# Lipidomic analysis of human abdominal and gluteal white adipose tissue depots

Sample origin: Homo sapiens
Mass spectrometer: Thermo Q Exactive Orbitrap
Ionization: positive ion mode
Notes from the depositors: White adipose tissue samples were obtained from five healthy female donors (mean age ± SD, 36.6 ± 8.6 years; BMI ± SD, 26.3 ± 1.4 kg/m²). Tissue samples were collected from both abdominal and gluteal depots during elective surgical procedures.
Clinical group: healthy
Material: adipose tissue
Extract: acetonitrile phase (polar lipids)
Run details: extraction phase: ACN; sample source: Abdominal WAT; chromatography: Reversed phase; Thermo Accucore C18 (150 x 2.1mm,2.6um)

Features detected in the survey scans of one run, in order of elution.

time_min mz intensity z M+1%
33.25 637.405 2.6e4 - -
33.25 420.901 2.6e4 - -
33.25 530.889 2.5e4 - -
33.25 458.861 2.4e4 - -
33.25 518.752 2.3e4 - -
33.30 266.928 3.2e4 - -
33.30 628.740 2.8e4 - -
33.30 280.994 2.7e4 - -
33.30 360.894 2.4e4 - -
33.30 668.776 2.1e4 - -
33.30 508.799 1.8e4 - -
33.30 804.753 1.8e4 - -
33.30 416.815 1.8e4 - -
33.30 305.159 1.6e4 - -
33.35 313.911 4.9e4 - -
33.35 307.955 4.8e4 - -
33.35 300.025 4.6e4 - -
33.35 381.899 4.5e4 - -
33.35 532.862 4.5e4 - -
33.35 400.930 4.3e4 - -
33.35 284.939 4.3e4 - -
33.35 357.956 3.1e4 - -
33.35 373.969 2.9e4 - -
33.35 279.033 2.6e4 - -
33.35 394.974 2.3e4 - -
33.35 437.914 2.2e4 - -
33.35 622.729 2.0e4 - -
33.35 586.803 2.0e4 - -
33.35 319.056 2.0e4 - -
33.39 334.916 1.2e5 - -
33.39 456.944 4.0e4 - -
33.39 708.849 3.0e4 - -
33.39 600.789 2.2e4 - -
33.39 440.811 2.2e4 - -
33.39 351.987 2.1e4 - -
33.39 257.978 2.1e4 - -
33.44 417.848 2.9e4 - -
33.44 436.880 2.6e4 - -
33.44 454.293 2.3e4 - -
33.44 484.895 2.1e4 - -
33.44 443.871 1.8e4 - -
33.44 395.903 1.7e4 - -
33.48 464.875 7.2e4 - -
33.48 348.933 3.4e4 - -
33.48 316.929 2.5e4 - -
33.48 338.925 2.3e4 - -
33.48 463.891 2.2e4 - -
33.48 354.938 2.0e4 - -
33.48 736.765 2.0e4 - -
33.48 526.433 1.9e4 - -
33.48 696.728 1.8e4 - -
33.48 313.164 1.7e4 - -
33.53 292.943 3.8e4 - -
33.53 325.918 2.4e4 - -
33.53 594.833 2.2e4 - -
33.53 362.255 2.1e4 - -
33.53 388.270 2.0e4 - -
33.53 286.202 1.9e4 - -
33.57 546.866 3.1e4 - -
33.57 459.848 2.8e4 - -
33.57 376.872 2.6e4 - -
33.57 642.533 2.2e4 - -
33.57 312.226 2.1e4 - -
33.57 335.917 2.0e4 - -
33.57 340.260 1.9e4 - -
33.57 337.236 1.9e4 - -
33.57 279.196 1.7e4 - -
33.62 527.835 2.9e4 - -
33.62 370.916 2.7e4 - -
33.62 315.909 2.5e4 - -
33.62 549.381 2.1e4 - -
33.62 447.784 2.1e4 - -
33.62 519.905 2.1e4 - -
33.62 292.987 2.0e4 - -
33.67 385.903 3.8e4 - -
33.67 445.961 2.1e4 - -
33.67 414.897 2.1e4 - -
33.67 318.192 1.9e4 - -
33.67 346.223 1.8e4 - -
33.71 684.754 2.6e4 - -
33.71 616.767 2.1e4 - -
33.71 436.930 2.0e4 - -
33.76 354.886 2.7e4 - -
33.76 391.920 2.3e4 - -
33.76 540.910 1.8e4 - -
33.80 678.798 2.8e4 - -
33.80 698.595 2.1e4 - -
33.80 608.555 2.0e4 - -
33.80 290.270 1.8e4 - -
33.85 542.824 2.2e4 - -
33.85 518.434 2.1e4 - -
33.89 744.069 1.8e4 - -
33.89 280.213 1.8e4 - -
33.89 259.119 1.8e4 - -
33.94 264.967 2.4e4 - -
33.94 275.201 2.0e4 - -
33.98 593.379 2.7e4 - -
33.98 758.758 2.2e4 - -
33.98 314.197 1.9e4 - -
33.98 263.201 1.8e4 - -
34.03 419.884 2.2e4 - -
34.03 284.223 2.1e4 - -
34.03 645.244 2.0e4 - -
34.03 257.100 2.0e4 - -
34.03 639.774 1.8e4 - -
34.07 670.564 2.1e4 - -
34.07 432.239 2.0e4 - -
34.07 475.312 1.8e4 - -
34.12 360.239 2.0e4 - -
34.12 690.832 2.0e4 - -
34.12 460.328 1.9e4 - -
34.17 637.572 2.6e4 - -
34.17 447.784 1.9e4 - -
34.17 359.953 1.9e4 - -
34.17 440.319 1.9e4 - -
34.21 630.234 3.3e4 - -
34.21 298.202 1.8e4 - -
34.26 655.572 1.9e4 - -
34.26 592.374 1.7e4 - -
34.26 645.790 1.6e4 - -
34.30 306.873 1.6e4 - -
34.35 571.787 2.1e4 - -
34.35 447.349 1.7e4 - -
34.39 651.337 2.2e4 - -
34.39 352.837 2.1e4 - -
34.39 280.213 1.9e4 - -
34.39 337.236 1.7e4 - -
34.44 317.886 1.8e4 - -
34.48 618.772 1.8e4 - -
34.53 329.281 2.0e4 - -
34.62 659.752 2.0e4 - -
34.66 273.134 1.8e4 - -
34.79 329.233 2.1e4 - -
